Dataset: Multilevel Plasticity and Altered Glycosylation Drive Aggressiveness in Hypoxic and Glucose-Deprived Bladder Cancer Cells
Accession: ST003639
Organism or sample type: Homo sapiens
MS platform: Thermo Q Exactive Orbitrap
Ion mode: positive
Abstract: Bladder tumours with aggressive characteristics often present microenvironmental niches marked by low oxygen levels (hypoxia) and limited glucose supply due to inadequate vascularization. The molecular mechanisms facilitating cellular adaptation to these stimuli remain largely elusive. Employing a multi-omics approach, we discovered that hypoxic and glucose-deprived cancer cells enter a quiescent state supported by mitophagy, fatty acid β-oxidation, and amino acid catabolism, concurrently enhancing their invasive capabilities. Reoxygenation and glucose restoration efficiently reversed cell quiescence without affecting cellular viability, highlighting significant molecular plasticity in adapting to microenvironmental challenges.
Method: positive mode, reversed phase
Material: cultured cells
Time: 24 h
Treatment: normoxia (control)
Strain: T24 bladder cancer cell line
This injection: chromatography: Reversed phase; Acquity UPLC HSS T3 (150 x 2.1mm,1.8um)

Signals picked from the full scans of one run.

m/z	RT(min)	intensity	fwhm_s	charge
109.0225	17.53	8.5e4	10	-
99.0340	17.53	5.5e4	16	-
239.9665	17.53	5.5e4	26	-
149.0719	17.53	4.9e4	14	-
113.9602	17.55	1.4e5	40	-
113.9704	17.55	7.6e4	10	-
119.0496	17.55	6.5e4	23	-
195.9935	17.55	6.2e4	21	-
98.5158	17.55	6.1e4	8	-
242.0345	17.55	5.6e4	21	-
136.0640	17.57	1.9e5	18	-
129.0547	17.57	9.6e4	110	-
117.1025	17.57	7.6e4	54	-
92.5229	17.59	8.0e4	32	-
231.0550	17.59	5.5e4	18	-
164.1150	17.62	7.0e4	28	-
172.1121	17.62	6.9e4	18	-
168.1244	17.62	6.0e4	27	-
164.1070	17.62	5.9e4	17	-
205.1588	17.62	5.3e4	9	-
109.0764	17.64	6.1e4	9	-
232.0137	17.64	5.8e4	12	-
160.9695	17.64	5.6e4	18	-
124.0761	17.66	6.3e4	22	-
209.1537	17.66	6.2e4	22	-
150.0914	17.70	7.2e4	66	-
183.9855	17.70	5.8e4	13	-
265.9807	17.72	5.8e4	17	-
379.0836	17.72	5.3e4	10	-
113.9767	17.75	1.1e5	22	-
258.8967	17.75	6.4e4	17	-
136.0161	17.77	2.1e5	38	-
92.5229	17.79	7.2e4	13	-
115.9681	17.83	5.6e4	14	-
145.9899	17.90	6.3e4	22	-
